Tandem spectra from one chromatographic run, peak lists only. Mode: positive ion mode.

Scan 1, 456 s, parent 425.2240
121.1042,37.5 125.0531,58.8 147.1236,58.1 149.0351,33.8 155.0807,41.9 179.1140,34.5 181.0821,72.0 195.1024,37.5 197.1269,34.5 211.1322,33.8 213.1348,36.0 237.1167,45.6 249.1472,41.2 250.1715,62.5 251.1437,100.0 269.0940,43.4 277.1335,37.5 293.1801,40.4 307.1902,97.8 365.2261,95.6 365.2466,44.1 366.2333,47.1 366.2594,89.7 367.2125,62.1 385.1997,82.4 389.1924,43.9 398.2151,44.9 425.2281,82.4

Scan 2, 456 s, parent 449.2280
123.0430,52.3 123.0838,29.2 181.0814,42.8 237.1093,39.1 251.1276,38.0 261.1475,59.1 277.1396,80.4 277.1529,33.6 291.1572,29.4 295.1558,31.3 309.1743,29.0 317.1687,32.0 331.1870,30.5 335.1791,35.8 349.1953,31.3 361.2049,27.9 361.2783,30.1 387.2422,39.5 387.2806,32.4 389.2016,51.6 389.2321,100.0 391.2144,56.8 391.2466,58.0 392.2165,32.0 405.2695,27.5 431.2319,38.8 431.2515,36.7 432.2458,35.6

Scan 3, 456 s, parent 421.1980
123.0845,22.6 193.0827,59.7 209.0855,76.0 237.1487,20.0 249.1485,20.6 251.1208,20.8 266.1304,25.3 267.1174,21.3 273.1806,24.5 280.2784,23.3 293.0768,22.3 293.1809,24.6 319.1928,18.7 319.2292,54.1 333.2086,41.3 333.2280,22.5 333.2446,54.0 359.2541,36.1 359.2874,30.5 361.1579,20.7 361.2030,100.0 363.2155,35.4 363.2589,38.7 375.2606,41.3 403.2137,21.6 403.2389,49.1 403.2585,36.8 405.2811,21.0

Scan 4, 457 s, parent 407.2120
123.0461,62.0 193.0886,47.4 210.0896,25.4 219.1495,23.7 222.1582,20.6 223.1092,31.4 235.1281,50.5 236.1463,27.1 249.1436,23.4 251.1248,24.3 316.2782,19.1 319.1939,37.1 319.2314,22.5 333.2041,32.1 347.1817,19.0 347.1934,18.9 347.2208,39.1 348.1858,22.3 349.1896,56.1 349.2069,53.2 361.2234,44.5 361.2395,51.9 361.2524,40.1 362.2386,24.0 389.2397,100.0 390.2355,24.8 390.2633,23.4 407.2104,83.1

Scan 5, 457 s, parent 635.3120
163.0817,41.6 233.1121,40.6 234.0255,34.7 311.1804,53.5 320.1561,36.7 320.1916,37.6 381.1703,35.7 405.2296,38.6 407.2046,79.2 418.0345,43.6 421.1551,42.6 425.2647,100.0 448.2461,40.6 461.2133,38.6 463.2366,45.7 473.3431,31.7 486.9361,43.6 487.2146,37.6 520.2493,32.7 521.2441,38.6 549.2987,70.3 559.0249,59.4 563.2932,42.6 577.3602,61.4 577.3884,41.6 596.2609,35.7 601.3359,34.7 617.3359,66.4

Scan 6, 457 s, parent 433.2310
123.0501,24.6 137.0612,36.6 145.1044,28.7 149.0266,25.5 164.1380,31.3 190.0988,34.0 205.0894,38.8 205.1222,28.9 205.1310,41.3 211.0755,25.5 237.1176,22.8 245.1232,33.4 248.1213,43.0 265.1184,22.8 295.1444,32.4 296.1711,29.7 345.2437,27.6 351.1208,26.0 369.1861,22.3 369.2560,28.7 371.2551,22.8 373.2353,27.6 375.2101,100.0 387.2531,31.9 389.2222,27.6 392.2422,31.9 393.2238,26.6 415.2529,26.0

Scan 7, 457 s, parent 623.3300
101.0620,4.0 123.0437,3.4 127.0746,3.8 166.0926,3.7 181.0890,4.7 198.1588,5.9 284.0728,4.6 293.1752,4.6 334.2213,3.6 349.1728,4.5 351.1866,3.9 365.1868,3.3 392.2957,4.3 407.2506,3.8 421.2225,3.8 465.2960,4.2 485.6985,7.5 563.3663,6.0 563.4556,3.3 581.3391,3.4 605.2440,3.8 605.2645,8.5 605.3245,4.1 605.3844,5.1 606.2609,5.9 606.2961,3.6 607.3195,3.3 623.3316,100.0

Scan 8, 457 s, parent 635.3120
120.0358,46.8 134.0744,100.0 148.1324,62.0 149.0238,48.1 181.0780,50.6 189.1193,46.8 207.1877,81.0 241.0040,50.6 275.1632,62.0 329.1880,62.0 333.1719,49.4 337.1538,60.7 343.4206,51.9 349.1999,57.0 369.2303,65.8 391.2557,59.1 405.2304,60.7 408.1301,89.8 409.6689,88.6 463.2685,48.1 466.2633,62.0 483.0169,89.8 518.3144,50.6 547.2988,57.0 617.3062,53.2 623.2584,57.0 633.2940,63.3

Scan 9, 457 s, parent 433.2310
109.0697,16.9 162.0990,14.9 179.1086,16.3 181.0358,14.2 181.0856,14.9 193.0836,22.7 207.1312,14.6 221.1113,16.6 261.1465,29.8 268.1159,16.6 277.1476,30.3 295.1528,17.3 313.1928,19.3 319.1797,22.1 333.2562,21.0 345.2472,24.0 351.1519,23.4 357.1977,24.0 374.2205,14.9 375.2146,100.0 375.2614,33.5 376.2297,27.8 389.2686,23.4 415.2365,20.0 415.2529,24.5 415.2669,35.5 416.2238,14.9 416.2496,14.6

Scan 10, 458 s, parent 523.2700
111.1212,12.5 123.0814,9.5 181.0861,11.4 219.1013,9.1 223.1486,15.1 237.1118,10.3 251.1225,7.9 253.1403,7.5 291.1580,15.4 327.1380,9.3 351.1776,16.6 351.2103,16.5 365.2410,7.3 391.2154,9.4 403.1155,16.1 405.2186,7.6 419.2787,9.8 421.2476,8.8 435.3141,17.5 449.1435,8.4 451.1034,8.7 461.3042,8.7 463.2731,33.2 464.2372,8.3 483.2098,7.5 505.2841,8.1 505.3130,9.8 523.2748,100.0

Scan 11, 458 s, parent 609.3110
123.0809,43.2 133.1005,36.0 179.1196,68.0 207.0631,88.0 229.0567,42.4 236.0958,36.8 247.0989,41.7 250.1010,44.0 251.1306,40.8 263.1219,39.2 266.0746,38.4 297.2340,41.6 307.1556,38.4 309.1680,82.4 365.1584,57.6 366.2322,40.0 382.2042,40.8 393.1990,100.0 403.0962,39.2 413.1205,67.2 423.2310,49.6 437.2542,61.6 449.2905,44.0 463.2209,40.0 564.3834,40.8 569.7116,38.4 591.3571,56.0 592.2520,50.4

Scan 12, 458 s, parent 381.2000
100.1131,27.6 107.0939,28.9 109.1033,100.0 111.0897,28.2 119.0883,53.9 121.1039,35.6 123.0767,46.8 123.0876,82.9 125.0254,27.6 126.0562,59.7 131.0859,39.6 135.1221,35.9 145.1012,46.0 147.1191,30.1 151.0795,27.6 163.1133,70.5 173.1331,36.6 195.1393,33.4 207.1301,28.2 265.1383,33.4 267.1071,44.2 282.1953,35.3 293.1740,42.9 319.2237,53.9 322.2407,30.1 363.1953,41.7 363.2184,41.7 381.1986,37.5

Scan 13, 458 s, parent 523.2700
121.0634,10.7 121.0713,12.0 123.0457,12.2 137.0583,13.8 181.0888,13.6 201.1701,11.5 207.1367,14.5 221.0930,10.5 223.0918,11.9 263.1225,12.1 279.1542,15.6 279.2035,14.1 291.1630,17.4 339.1544,11.7 351.1818,17.7 351.2129,11.9 391.2092,13.9 391.2470,13.4 393.2230,10.7 403.1001,20.8 405.2206,11.5 405.2786,21.3 445.2643,10.5 463.2716,19.8 465.2817,21.2 505.7785,16.7 506.2499,10.5 523.2759,100.0

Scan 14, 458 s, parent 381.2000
95.0843,63.1 109.1065,53.8 112.1172,38.8 125.0946,48.6 125.1026,64.1 133.1038,94.2 135.1153,56.3 149.0259,100.0 149.1333,37.9 157.0584,45.7 161.1321,53.4 164.1226,48.6 165.0888,47.6 169.0943,38.8 209.1417,37.9 220.1478,53.4 231.1904,46.6 235.1302,42.7 235.1808,41.8 249.1417,59.3 251.1238,42.7 251.1559,40.8 253.1407,63.1 280.1608,46.6 291.2108,37.9 309.2227,39.8 317.2599,67.0 323.2174,66.0

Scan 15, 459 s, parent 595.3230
105.0788,3.0 123.0909,4.5 169.0975,7.8 170.0906,3.2 205.0573,4.2 207.0576,3.2 207.0708,7.6 227.1450,3.5 237.1115,3.1 277.1454,3.3 281.1808,3.2 284.8529,4.1 295.1656,4.3 311.1480,4.3 323.1526,6.1 353.1456,3.3 365.1989,3.0 381.2014,3.1 421.1638,3.4 438.2396,4.0 465.2526,3.2 498.3816,3.0 535.2416,2.9 535.3041,5.0 535.3272,3.7 537.3227,7.4 578.2311,3.3 595.3290,100.0

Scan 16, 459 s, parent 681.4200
111.0865,55.7 123.0375,70.5 126.1313,55.7 197.1171,85.3 210.1234,55.7 253.1414,67.2 311.1577,75.4 338.1835,63.9 379.1699,68.8 381.1529,81.9 397.2206,55.7 398.1751,68.8 403.0486,80.3 407.2494,91.8 435.1378,59.0 438.2681,72.1 470.2527,83.6 483.2558,85.3 495.2181,72.1 507.2254,60.7 510.2715,57.3 556.1114,60.7 563.4355,80.3 574.3271,62.3 621.3914,70.5 631.2225,75.4 651.3479,100.0 653.3384,63.9

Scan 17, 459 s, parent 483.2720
123.0445,26.4 123.0504,21.4 137.0591,22.4 177.0924,26.4 179.1074,51.1 195.1008,28.6 223.0918,28.9 223.1033,29.6 225.1135,33.2 235.1254,21.1 235.1981,34.3 237.1533,30.4 238.1210,20.7 249.1499,21.8 275.1248,19.6 277.1468,19.9 293.1956,21.1 305.1798,35.0 307.1331,21.4 309.1407,26.4 309.2011,25.0 335.2307,21.1 351.1789,35.7 365.2393,19.5 367.2145,22.9 391.2188,21.4 423.2754,26.5 483.2743,100.0

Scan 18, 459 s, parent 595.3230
217.1315,41.6 235.0944,36.3 261.1602,44.6 265.1103,37.8 277.2224,46.1 293.1278,34.8 303.2012,33.3 321.1226,33.3 331.1559,34.0 341.0976,36.3 365.2473,37.8 376.2195,69.6 395.2006,44.6 407.2382,41.6 408.2902,41.6 423.2758,34.8 437.2356,41.6 455.3218,34.0 491.2906,34.0 493.3156,35.6 507.2793,81.7 523.2856,42.4 535.2902,47.0 535.3217,64.3 537.3347,37.1 549.3309,40.8 577.3294,64.9 577.3592,100.0

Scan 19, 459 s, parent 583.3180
100.1198,68.9 121.0608,59.4 123.0476,58.6 133.0864,55.6 136.1237,59.4 140.0884,52.8 151.0840,51.9 153.0511,45.3 177.0984,45.3 181.0811,100.0 239.0879,64.2 253.1069,62.2 253.1422,67.9 254.2185,91.5 261.2052,95.3 311.1938,44.3 409.2163,43.4 465.2664,74.5 468.2531,48.1 469.2886,69.8 513.3534,62.2 523.3287,95.9 523.3616,45.3 537.3371,53.8 541.1881,52.8 543.1602,82.9 566.3587,50.0 567.2526,88.7

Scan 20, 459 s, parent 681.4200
115.0956,31.6 195.0979,33.8 224.0798,27.9 224.1400,43.4 253.1487,41.9 293.1444,32.4 295.1593,41.0 329.2499,41.2 363.1233,30.9 365.1697,40.4 383.1332,36.0 391.1912,27.9 399.2260,47.1 425.2691,43.4 438.2668,36.8 447.1204,60.3 507.3417,28.7 513.2975,30.9 540.7064,29.4 577.2380,33.1 593.2996,47.8 622.3544,30.9 636.9744,31.6 647.2519,39.7 663.4062,49.3 664.3868,50.0 665.2473,29.4 672.3352,100.0

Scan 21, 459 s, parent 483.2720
135.0899,39.7 135.1216,55.1 137.0592,57.2 179.1102,83.0 181.0818,58.6 183.0596,42.5 197.0792,53.8 211.1037,42.5 221.1078,41.3 221.1201,44.9 223.0925,62.1 237.1150,100.0 237.1470,63.4 239.0691,45.5 294.1776,40.4 295.1950,44.6 301.2262,41.9 305.1105,57.2 312.1872,37.0 331.1780,40.4 395.2470,41.9 397.2076,43.9 409.2587,75.3 423.2453,39.7 423.2620,44.0 423.2777,42.7 425.2768,43.9 447.2731,41.7

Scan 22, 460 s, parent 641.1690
229.0491,100.0 229.0697,51.0 355.0859,5.4 413.1366,4.8 435.1105,34.8 436.1098,5.0

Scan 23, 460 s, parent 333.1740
83.0909,36.5 95.0824,44.2 107.0931,33.7 109.1079,39.4 111.0171,50.0 111.0850,41.3 115.0799,32.7 137.0965,40.4 145.1049,37.5 147.1225,85.5 163.1001,60.1 177.1346,39.4 179.1144,43.3 191.1171,64.4 203.1833,35.6 211.1487,60.6 246.1973,40.4 249.1118,44.2 258.1036,45.2 259.1843,55.8 263.0347,32.7 273.2161,35.6 275.1613,87.5 290.1218,60.6 315.1861,100.0 315.2025,62.0 316.2002,56.2 333.1737,59.0

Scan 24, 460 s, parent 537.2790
107.0871,28.9 121.0639,30.1 149.0323,36.4 181.0881,41.0 211.1149,28.3 223.1278,37.0 251.1348,100.0 253.1451,77.4 275.1650,45.7 291.1369,31.8 291.1605,27.2 293.1750,63.7 335.1829,45.1 335.2176,69.4 366.1927,45.1 379.2326,28.3 407.2445,39.9 444.2033,30.6 450.2955,27.2 475.3036,34.1 475.3420,35.8 477.2324,36.8 478.2419,42.8 478.3495,30.6 479.1605,34.1 479.3055,30.6 481.0352,33.0 492.2511,31.2

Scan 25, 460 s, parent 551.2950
111.0419,39.8 192.1523,62.8 195.0935,58.4 195.1093,46.0 228.1320,38.9 232.1552,38.1 235.1415,97.3 237.1451,74.4 239.0980,37.3 249.1448,53.3 249.1557,37.0 295.1534,41.6 323.1900,38.9 333.2060,40.7 336.1855,45.1 337.1952,51.3 345.9779,39.8 349.1745,100.0 349.8784,46.0 353.2534,38.1 363.2329,42.5 365.1987,62.0 367.2161,51.3 367.2331,36.8 375.2481,36.3 396.2381,38.9 491.3047,42.5 534.2994,36.3

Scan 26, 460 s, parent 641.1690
149.0252,5.0 207.0693,8.6 229.0484,100.0 229.0688,66.3 230.0487,4.7 230.0586,7.3 355.0867,5.9 413.1226,16.9 435.1080,29.0

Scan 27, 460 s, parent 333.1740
93.0736,23.6 95.0701,54.0 106.0716,30.5 109.1046,32.7 114.0623,33.5 122.1034,31.2 145.1012,55.5 161.1011,51.7 173.1328,25.1 175.1117,33.5 185.1390,28.2 204.9764,45.7 215.1072,28.9 235.1372,25.1 236.0847,28.2 241.2040,44.1 245.1896,55.3 253.2009,59.3 271.1992,45.4 271.2119,30.8 272.2034,39.4 276.1654,32.0 287.2072,40.3 293.1479,30.5 298.0552,27.4 315.1996,79.6 316.2109,78.4 333.1779,100.0

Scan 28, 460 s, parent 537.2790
123.0434,68.7 123.0798,52.2 195.1003,53.0 195.1099,69.6 202.0950,64.4 209.0824,48.7 211.0580,46.1 215.1074,53.0 245.1672,65.2 263.1652,47.0 267.1552,71.3 277.1444,55.1 277.1720,71.3 279.1538,47.8 307.1949,55.7 321.1704,54.8 323.1810,100.0 339.1805,45.2 349.2113,44.3 360.2956,46.1 365.1898,84.4 367.2186,64.4 408.1531,44.3 475.3453,72.4 477.2785,73.9 479.2573,77.5 519.2996,48.7 520.2057,79.1

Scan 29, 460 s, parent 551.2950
112.1116,14.9 133.0926,9.0 161.0645,8.4 175.1152,8.6 207.0731,8.2 235.1844,11.8 237.1245,13.2 238.1310,8.8 251.1288,10.8 275.1632,10.1 279.1237,9.8 293.1894,15.1 307.1971,13.1 321.1159,11.2 328.1068,8.6 337.1662,8.8 341.2523,13.4 352.1924,11.6 367.2379,10.2 451.2670,8.4 489.3169,12.6 511.2773,11.2 515.2845,10.0 533.2893,11.2 534.3223,10.4 534.3887,9.0 534.4660,9.8 551.2946,100.0

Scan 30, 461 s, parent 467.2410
123.0409,43.6 123.0483,30.9 137.0627,32.0 179.1069,78.1 179.1193,22.7 181.0847,86.0 183.0620,24.5 191.1071,24.9 193.0843,27.6 195.1031,28.3 202.1142,39.5 221.1146,42.0 223.0978,100.0 235.1314,68.3 237.1502,53.2 249.1582,44.1 265.1049,41.3 295.1593,35.0 295.1900,37.8 309.1713,27.3 309.2045,61.2 335.1730,31.0 335.1884,61.6 380.2231,26.2 407.2396,29.4 409.2443,52.6 409.2680,30.0 449.2592,26.3

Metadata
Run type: blank
Study: CoverCrop RootExudates LCMS/MS DDA
Repository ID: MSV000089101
